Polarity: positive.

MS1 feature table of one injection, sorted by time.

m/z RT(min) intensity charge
453.785 15.47 4.0e1 -
534.506 15.47 2.4e1 -
590.566 15.47 2.2e1 -
224.993 15.47 2.1e1 -
112.687 15.47 7.9e0 -
539.545 15.48 1.7e1 -
178.988 15.48 1.0e1 -
185.986 15.49 1.0e1 -
138.984 15.50 3.6e1 -
594.605 15.50 2.3e1 -
313.913 15.50 2.0e1 -
101.964 15.50 1.3e1 -
149.024 15.50 1.3e1 -
497.491 15.50 7.1e0 -
538.537 15.51 3.9e1 -
581.595 15.51 1.2e1 -
157.082 15.51 1.1e1 -
313.272 15.52 1.5e1 -
140.964 15.53 3.5e1 -
526.538 15.53 2.4e1 -
588.560 15.53 2.3e1 -
636.643 15.53 2.0e1 -
102.509 15.53 1.4e1 -
111.697 15.53 9.1e0 -
263.887 15.53 8.1e0 -
606.596 15.53 3.0e1 -
608.627 15.53 2.8e1 -
102.131 15.53 2.4e1 -
147.948 15.53 2.3e1 -
180.977 15.53 9.1e0 -
100.959 15.54 2.2e1 -
300.901 15.54 1.8e1 -
542.565 15.54 1.3e1 -
178.993 15.54 1.2e1 -
470.481 15.55 8.5e0 -
284.917 15.56 3.6e1 -
618.598 15.56 2.5e1 -
112.970 15.56 1.4e1 -
564.550 15.57 3.3e1 -
142.991 15.57 2.9e1 -
604.576 15.57 2.5e1 -
646.640 15.57 2.1e1 -
652.660 15.57 1.2e1 -
157.087 15.57 1.0e1 -
509.489 15.57 9.1e0 -
715.201 15.58 2.1e1 -
109.024 15.58 1.0e1 -
670.636 15.58 9.1e0 -
534.503 15.58 2.4e1 -
286.906 15.58 2.3e1 -
620.619 15.59 2.2e1 -
137.968 15.59 1.3e1 -
171.150 15.59 7.1e0 -
606.607 15.60 2.4e1 -
300.895 15.60 1.9e1 -
576.557 15.61 3.1e1 -
634.616 15.61 2.1e1 -
494.461 15.61 1.7e1 -
304.890 15.61 1.3e1 -
245.880 15.62 3.1e1 -
604.588 15.62 2.6e1 -
563.528 15.62 2.5e1 -
273.172 15.62 1.6e1 -
573.515 15.62 1.2e1 -
514.530 15.62 1.0e1 -
149.026 15.62 1.0e1 -
145.957 15.63 4.4e1 -
552.555 15.63 3.9e1 -
553.549 15.63 2.1e1 -
608.626 15.64 2.4e1 -
686.673 15.64 1.3e1 -
554.575 15.64 2.8e1 -
660.634 15.64 2.2e1 -
137.964 15.64 1.3e1 -
532.495 15.65 1.6e1 -
658.619 15.65 1.4e1 -
533.489 15.65 9.1e0 -
170.989 15.65 7.1e0 -
536.520 15.66 3.2e1 -
581.599 15.66 1.7e1 -
564.549 15.67 3.7e1 -
562.532 15.67 3.3e1 -
524.530 15.67 2.7e1 -
568.596 15.67 2.3e1 -
588.566 15.67 2.3e1 -
111.975 15.67 1.6e1 -
170.100 15.67 1.0e1 -
615.594 15.67 8.1e0 -
158.964 15.68 3.1e1 -
300.901 15.68 1.9e1 -
518.460 15.68 1.4e1 -
246.869 15.68 1.1e1 -
217.109 15.68 1.0e1 -
590.570 15.69 3.0e1 -
650.654 15.69 2.8e1 -
508.488 15.69 1.8e1 -
179.001 15.69 1.3e1 -
702.563 15.69 1.1e1 -
548.518 15.69 2.8e1 -
526.537 15.69 2.2e1 -
